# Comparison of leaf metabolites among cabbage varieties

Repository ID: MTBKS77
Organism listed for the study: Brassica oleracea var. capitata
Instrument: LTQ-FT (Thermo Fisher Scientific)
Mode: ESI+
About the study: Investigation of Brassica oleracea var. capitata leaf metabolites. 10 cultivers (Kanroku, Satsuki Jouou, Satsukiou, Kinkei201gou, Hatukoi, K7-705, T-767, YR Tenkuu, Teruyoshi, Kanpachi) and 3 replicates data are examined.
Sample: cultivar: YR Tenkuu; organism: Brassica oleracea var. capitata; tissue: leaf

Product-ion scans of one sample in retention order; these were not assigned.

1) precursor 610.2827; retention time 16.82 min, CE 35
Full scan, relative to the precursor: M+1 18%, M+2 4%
peaks = {448.1957: 100, 397.2753: 99, 398.2397: 23, 449.1817: 22, 577.2752: 21, 436.1735: 14, 195.1305: 13, 365.2495: 11, 368.2025: 10, 578.2864: 8, 236.2547: 7, 366.2430: 4, 592.2551: 3, 434.2151: 3, 437.2352: 3, 369.2559: 2, 224.2373: 2, 591.2351: 2}

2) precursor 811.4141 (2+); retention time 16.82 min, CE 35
peaks = {736.6482: 100, 680.1486: 51, 737.4611: 22, 788.2514: 21, 1164.5850: 13, 722.7233: 13, 1165.6311: 12, 666.1081: 12, 793.6218: 10, 681.0628: 8, 1222.5555: 6, 1221.6123: 6, 789.0678: 5, 1066.4308: 5, 1065.5676: 5, 723.5349: 4, 727.7761: 4, 801.6542: 4}

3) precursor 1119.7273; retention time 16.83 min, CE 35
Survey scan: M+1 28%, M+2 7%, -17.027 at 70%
peaks = {956.7927: 100, 994.7314: 63, 1075.8096: 47, 842.1379: 17}

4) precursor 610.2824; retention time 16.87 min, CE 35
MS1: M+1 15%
peaks = {397.2552: 100, 448.2191: 92, 398.2946: 29, 449.2008: 24, 577.2487: 22, 436.1305: 13, 195.1058: 13, 368.2186: 11, 365.2497: 10, 578.2733: 8, 236.1522: 7, 592.1738: 4, 437.2277: 4, 366.2134: 3, 434.2787: 3, 174.1801: 3, 369.1573: 2, 380.4412: 2}

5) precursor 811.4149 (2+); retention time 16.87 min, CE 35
peaks = {736.6149: 100, 680.0904: 47, 788.0967: 15, 1164.5627: 14, 737.5407: 13, 1165.5508: 12, 666.1313: 11, 722.6245: 11, 1065.4725: 7, 793.2047: 6, 680.8773: 6, 1221.5228: 6, 801.7243: 6, 1066.5376: 5, 793.8937: 5, 728.2217: 5, 1222.5356: 4, 994.3987: 4}

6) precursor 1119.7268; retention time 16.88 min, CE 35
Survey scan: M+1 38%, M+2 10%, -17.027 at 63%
peaks = {796.3298: 100, 995.7694: 88, 957.8103: 79, 509.3418: 60, 881.8340: 45, 671.3442: 34}

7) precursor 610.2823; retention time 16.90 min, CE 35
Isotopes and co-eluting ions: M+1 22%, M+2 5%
peaks = {448.2323: 100, 397.1970: 100, 398.2220: 31, 449.1788: 26, 577.2551: 24, 195.0869: 17, 436.1565: 16, 365.2116: 11, 368.2125: 11, 578.2823: 9, 236.2195: 7, 366.2298: 4, 592.3276: 4, 434.2297: 3, 174.1407: 3, 591.2374: 3, 336.1324: 3, 369.2010: 3}

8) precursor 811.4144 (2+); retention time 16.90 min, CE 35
peaks = {737.0067: 100, 736.2780: 74, 680.0969: 72, 722.6530: 24, 666.0931: 21, 1165.5044: 21, 1164.5430: 20, 788.5994: 20, 787.9411: 15, 680.9926: 14, 1065.4669: 12, 793.4971: 12, 727.8605: 8, 1221.5962: 8, 1222.6067: 8, 801.7439: 8, 1166.6282: 7, 1066.4587: 7}

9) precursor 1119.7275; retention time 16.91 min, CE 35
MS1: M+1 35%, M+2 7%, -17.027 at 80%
peaks = {671.2846: 100, 1052.4854: 69, 962.7557: 32, 957.5625: 12}

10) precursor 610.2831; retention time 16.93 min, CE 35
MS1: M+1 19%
peaks = {448.1968: 100, 397.2319: 100, 398.2582: 27, 449.2769: 25, 577.2480: 21, 436.1175: 16, 195.1317: 13, 365.2757: 12, 368.1712: 10, 236.1507: 8, 578.2380: 8, 366.3025: 5, 434.2907: 4, 592.3450: 4, 224.1757: 3, 174.1491: 3, 437.2079: 3, 369.2433: 3}

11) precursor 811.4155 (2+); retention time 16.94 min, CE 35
peaks = {736.9802: 100, 680.4946: 44, 736.3091: 43, 679.8364: 27, 788.2209: 23, 1164.5851: 17, 666.1190: 15, 1165.5211: 12, 722.6456: 12, 1066.4703: 7, 1065.4446: 7, 1221.6387: 7, 793.2134: 6, 1222.6208: 6, 1166.6488: 6, 727.6913: 5, 793.9108: 5, 737.9625: 5}

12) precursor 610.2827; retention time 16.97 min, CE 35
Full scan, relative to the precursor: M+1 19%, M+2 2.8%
peaks = {397.2514: 100, 448.1766: 100, 398.2317: 33, 449.1780: 30, 577.2776: 23, 436.1059: 14, 195.1289: 13, 368.1959: 11, 578.2861: 11, 365.2529: 10, 236.2208: 9, 437.1639: 4, 366.3220: 4, 592.3580: 3, 174.0595: 3, 434.2256: 3, 224.2181: 3, 413.3374: 3}

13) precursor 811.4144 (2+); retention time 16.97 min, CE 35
peaks = {736.6694: 100, 680.1325: 51, 737.4819: 23, 788.1912: 16, 1165.6389: 15, 723.0244: 13, 680.9752: 13, 793.4650: 13, 666.5299: 12, 1164.5200: 12, 1065.5198: 6, 665.7408: 6, 802.1481: 5, 788.9880: 5, 1066.4336: 5, 1222.5696: 5, 1221.5282: 5, 1166.5757: 4}

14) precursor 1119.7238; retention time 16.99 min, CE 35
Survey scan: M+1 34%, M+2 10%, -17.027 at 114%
peaks = {1009.8477: 100, 962.6296: 23, 796.7635: 15, 963.8635: 7}

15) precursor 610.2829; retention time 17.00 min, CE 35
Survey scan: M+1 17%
peaks = {448.2203: 100, 397.2116: 97, 449.2456: 26, 398.3361: 24, 577.2750: 21, 195.1039: 16, 436.1373: 16, 365.2309: 14, 368.1846: 11, 578.4055: 9, 236.1272: 6, 366.1986: 5, 592.2249: 4, 437.2072: 3, 174.2127: 3, 591.1774: 2, 369.1962: 2, 224.1538: 2}

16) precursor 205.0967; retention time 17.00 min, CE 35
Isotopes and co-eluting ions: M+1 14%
peaks = {188.0946: 100}

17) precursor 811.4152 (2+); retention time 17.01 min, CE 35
peaks = {736.8594: 100, 680.1826: 37, 788.4719: 14, 1165.5546: 12, 722.7675: 10, 1164.5551: 8, 666.1493: 8, 680.9995: 8, 1222.5397: 6, 794.0112: 6, 737.9195: 6, 793.2213: 5, 1066.4938: 5, 723.4483: 5, 1065.4889: 4, 1166.5825: 4, 1221.5955: 3, 1067.6189: 3}

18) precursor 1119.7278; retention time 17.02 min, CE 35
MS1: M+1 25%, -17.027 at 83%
peaks = {851.4681: 100, 908.9087: 86}

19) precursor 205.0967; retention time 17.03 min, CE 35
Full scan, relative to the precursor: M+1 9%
peaks = {188.0681: 100}

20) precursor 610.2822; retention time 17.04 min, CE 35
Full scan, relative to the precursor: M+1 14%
peaks = {448.2064: 100, 397.1957: 95, 398.2462: 25, 449.2328: 24, 577.2648: 22, 195.2116: 16, 436.1438: 15, 365.2520: 12, 368.2227: 11, 578.3633: 9, 236.1666: 7, 366.2598: 4, 592.2728: 3, 434.2587: 3, 174.1885: 3, 591.3519: 2, 369.1592: 2, 437.1843: 2}

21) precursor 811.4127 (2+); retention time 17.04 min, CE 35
peaks = {736.6962: 100, 680.4992: 31, 679.8466: 23, 737.5112: 18, 666.0984: 15, 788.5212: 14, 1165.5496: 14, 722.6766: 12, 1164.5441: 12, 787.7961: 7, 793.6712: 7, 1065.4816: 6, 1066.4680: 6, 1221.5195: 5, 801.7601: 5, 728.0660: 5, 1222.5043: 5, 1166.6267: 4}

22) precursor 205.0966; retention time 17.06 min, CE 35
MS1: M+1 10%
peaks = {188.0838: 100}

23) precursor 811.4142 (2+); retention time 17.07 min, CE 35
peaks = {736.6994: 100, 680.1337: 45, 737.4584: 23, 788.5463: 20, 680.8901: 19, 1165.5503: 17, 722.8267: 13, 666.1675: 11, 1164.5229: 10, 793.4703: 10, 1222.4884: 8, 1166.5769: 6, 1066.6072: 6, 1223.5491: 5, 1065.5735: 4, 723.5397: 4, 728.0993: 4, 995.5241: 3}

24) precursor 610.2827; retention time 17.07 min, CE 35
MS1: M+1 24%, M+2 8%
peaks = {448.2054: 100, 397.2654: 93, 398.3030: 29, 449.2079: 26, 577.2845: 22, 436.1210: 15, 195.1179: 15, 368.1859: 11, 365.2506: 10, 578.2736: 8, 236.2699: 7, 366.3359: 5, 369.2702: 3, 437.1791: 3, 348.1992: 3, 224.1629: 3, 434.2372: 2, 592.2185: 2}

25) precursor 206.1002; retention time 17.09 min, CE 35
peaks = {189.0919: 100}

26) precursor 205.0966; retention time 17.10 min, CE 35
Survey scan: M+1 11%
peaks = {188.1063: 100}

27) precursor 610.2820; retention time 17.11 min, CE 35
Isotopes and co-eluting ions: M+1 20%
peaks = {448.1954: 100, 397.2390: 99, 398.3203: 25, 449.3196: 23, 577.2269: 21, 195.0925: 13, 436.2155: 13, 365.2312: 12, 578.2743: 10, 368.1790: 9, 236.1071: 7, 366.2672: 5, 592.2557: 4, 437.2443: 3, 174.2070: 3, 224.2117: 3, 336.0998: 2, 591.3251: 2}

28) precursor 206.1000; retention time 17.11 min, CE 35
peaks = {189.0786: 100}

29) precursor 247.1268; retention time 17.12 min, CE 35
peaks = {229.1674: 100, 218.1739: 73, 201.1976: 33, 205.9789: 27, 191.1610: 26, 219.2432: 24, 205.1124: 21, 203.2259: 19, 184.0374: 17, 203.9905: 16, 230.0464: 15, 183.1519: 14, 165.0548: 12, 206.9380: 12, 214.1246: 10, 148.9075: 9, 181.0201: 9, 209.2351: 7}

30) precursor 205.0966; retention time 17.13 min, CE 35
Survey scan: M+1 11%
peaks = {188.0744: 100}
